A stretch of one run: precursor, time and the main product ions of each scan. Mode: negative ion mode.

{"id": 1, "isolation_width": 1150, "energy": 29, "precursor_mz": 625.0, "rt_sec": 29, "mass_to_charge": [99.9, 115.9, 116.9, 137.0, 154.9, 155.0, 155.0, 159.9, 177.9, 178.9, 196.9, 214.9, 218.9, 274.9, 283.3, 303.2, 327.2, 419.3, 816.8, 885.5, 885.6, 942.1], "ab": [0.255, 0.291, 0.633, 0.336, 0.315, 0.318, 0.336, 0.886, 0.401, 0.397, 0.645, 0.600, 0.295, 1.000, 0.248, 0.723, 0.304, 0.200, 0.211, 0.256, 0.225, 0.317]}

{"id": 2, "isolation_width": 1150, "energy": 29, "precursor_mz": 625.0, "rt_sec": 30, "mass_to_charge": [58.7, 77.0, 99.9, 115.9, 116.9, 136.9, 155.0, 155.0, 159.9, 160.9, 176.9, 177.9, 178.9, 196.9, 214.9, 216.9, 218.9, 274.9, 274.9, 275.9, 276.9, 303.2, 334.9], "ab": [0.263, 0.170, 0.253, 0.198, 0.638, 0.351, 0.410, 0.313, 0.718, 0.170, 0.160, 0.385, 0.359, 0.793, 0.587, 0.157, 0.320, 0.987, 1.000, 0.193, 0.250, 0.389, 0.212]}

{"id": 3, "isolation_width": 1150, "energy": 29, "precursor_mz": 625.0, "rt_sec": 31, "mass_to_charge": [77.0, 99.9, 115.9, 116.9, 136.9, 154.9, 155.0, 159.9, 160.9, 176.9, 177.9, 178.9, 196.9, 214.9, 218.9, 274.9, 275.9, 276.9, 276.9, 303.2], "ab": [0.221, 0.295, 0.279, 0.647, 0.287, 0.424, 0.363, 0.748, 0.165, 0.183, 0.521, 0.462, 0.739, 0.652, 0.306, 1.000, 0.209, 0.179, 0.182, 0.180]}

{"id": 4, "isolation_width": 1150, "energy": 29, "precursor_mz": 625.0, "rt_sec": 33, "mass_to_charge": [77.0, 99.9, 115.9, 116.9, 136.9, 137.0, 154.9, 155.0, 159.9, 160.9, 160.9, 165.8, 176.9, 177.9, 178.9, 196.9, 214.9, 218.9, 274.9, 276.9, 276.9, 292.9], "ab": [0.165, 0.274, 0.257, 0.650, 0.174, 0.271, 0.365, 0.301, 0.943, 0.141, 0.149, 0.198, 0.146, 0.406, 0.398, 0.701, 0.562, 0.239, 1.000, 0.165, 0.177, 0.139]}

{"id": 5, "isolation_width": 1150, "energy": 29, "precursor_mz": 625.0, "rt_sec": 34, "mass_to_charge": [77.0, 99.9, 115.9, 116.9, 136.9, 155.0, 155.0, 159.9, 160.9, 176.9, 177.9, 178.9, 188.9, 196.9, 214.9, 218.9, 274.9, 276.9, 292.9], "ab": [0.222, 0.263, 0.263, 0.675, 0.325, 0.388, 0.341, 0.755, 0.153, 0.170, 0.424, 0.379, 0.144, 0.680, 0.615, 0.243, 1.000, 0.181, 0.165]}

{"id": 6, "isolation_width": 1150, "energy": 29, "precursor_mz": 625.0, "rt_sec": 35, "mass_to_charge": [77.0, 99.9, 115.9, 116.9, 136.9, 136.9, 154.9, 155.0, 159.9, 160.9, 177.9, 178.9, 196.9, 214.9, 218.9, 236.9, 274.9, 276.9, 292.9, 334.9], "ab": [0.150, 0.223, 0.242, 0.588, 0.156, 0.334, 0.375, 0.268, 0.752, 0.166, 0.451, 0.335, 0.760, 0.550, 0.237, 0.169, 1.000, 0.208, 0.182, 0.154]}

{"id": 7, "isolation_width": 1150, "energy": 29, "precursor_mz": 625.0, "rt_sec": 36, "mass_to_charge": [77.0, 99.9, 115.9, 116.9, 136.9, 155.0, 159.9, 160.9, 176.9, 177.9, 178.9, 196.9, 196.9, 214.9, 218.9, 236.9, 274.9, 275.9, 276.9], "ab": [0.164, 0.219, 0.217, 0.506, 0.307, 0.371, 0.649, 0.121, 0.143, 0.409, 0.377, 0.596, 0.534, 0.574, 0.226, 0.121, 1.000, 0.157, 0.133]}

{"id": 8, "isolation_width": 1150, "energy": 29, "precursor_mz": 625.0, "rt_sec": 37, "mass_to_charge": [99.9, 115.9, 116.9, 134.0, 136.9, 155.0, 158.9, 159.9, 176.9, 177.9, 178.9, 196.9, 196.9, 214.9, 214.9, 218.9, 274.9, 276.9, 292.9, 426.0], "ab": [0.257, 0.205, 0.642, 0.238, 0.313, 0.401, 0.236, 0.766, 0.156, 0.432, 0.372, 0.447, 0.679, 0.513, 0.615, 0.251, 1.000, 0.176, 0.150, 0.161]}

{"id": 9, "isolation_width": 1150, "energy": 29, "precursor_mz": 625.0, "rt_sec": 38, "mass_to_charge": [79.0, 99.9, 115.9, 116.9, 134.0, 136.9, 154.9, 155.0, 158.9, 159.9, 177.9, 178.9, 196.9, 214.9, 218.9, 218.9, 274.9, 291.0, 328.0, 408.0, 426.0], "ab": [0.205, 0.217, 0.182, 0.667, 0.491, 0.288, 0.331, 0.329, 0.467, 0.825, 0.388, 0.279, 0.582, 0.487, 0.196, 0.197, 1.000, 0.191, 0.234, 0.183, 0.255]}

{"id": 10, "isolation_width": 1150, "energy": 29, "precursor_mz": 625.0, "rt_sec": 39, "mass_to_charge": [79.0, 99.9, 111.0, 115.9, 116.9, 134.0, 137.0, 155.0, 155.0, 158.9, 159.9, 160.9, 177.9, 178.9, 196.9, 214.9, 218.9, 272.1, 273.0, 274.9, 306.1, 328.0, 408.0, 426.0], "ab": [0.302, 0.220, 0.179, 0.177, 0.577, 0.369, 0.269, 0.288, 0.317, 0.541, 0.759, 0.196, 0.413, 0.291, 0.661, 0.432, 0.201, 0.209, 0.196, 1.000, 0.275, 0.268, 0.182, 0.222]}

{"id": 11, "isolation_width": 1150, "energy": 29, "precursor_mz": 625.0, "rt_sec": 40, "mass_to_charge": [79.0, 99.9, 111.0, 116.9, 128.0, 134.0, 137.0, 143.0, 155.0, 155.0, 155.0, 158.9, 159.9, 177.9, 178.9, 196.9, 214.9, 254.1, 272.1, 274.9, 306.1, 326.0, 328.0, 328.1], "ab": [0.367, 0.271, 0.244, 0.766, 0.429, 0.245, 0.254, 0.366, 0.226, 0.229, 0.227, 0.493, 0.874, 0.440, 0.313, 0.571, 0.409, 0.313, 0.591, 1.000, 0.832, 0.266, 0.240, 0.256]}

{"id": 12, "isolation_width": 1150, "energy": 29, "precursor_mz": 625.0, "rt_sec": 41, "mass_to_charge": [79.0, 97.0, 111.0, 116.9, 128.0, 143.0, 158.9, 159.9, 160.0, 177.9, 178.9, 179.0, 196.9, 210.1, 214.9, 233.0, 254.1, 272.1, 273.0, 276.9, 306.1, 323.0, 385.0], "ab": [0.725, 0.299, 1.000, 0.395, 0.620, 0.620, 0.255, 0.257, 0.170, 0.138, 0.206, 0.239, 0.143, 0.162, 0.156, 0.175, 0.170, 0.274, 0.163, 0.144, 0.492, 0.146, 0.227]}

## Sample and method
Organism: Mus musculus
MS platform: Waters Xevo-G2-XS
Material: macrophages
Method: reversed phase C18, negative mode, Xevo G2-XS
Sample: cell type: peritoneal macropahge; chromatography: Reversed phase; Acquity BEH C8 (100 x 2.1mm, 1.7um)
Data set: Multiomics Analyses Reveal the Central Role of Pentose Phosphate Pathway in Resident Thymic Macrophages to Cope with Efferocytosis-Associated Stress
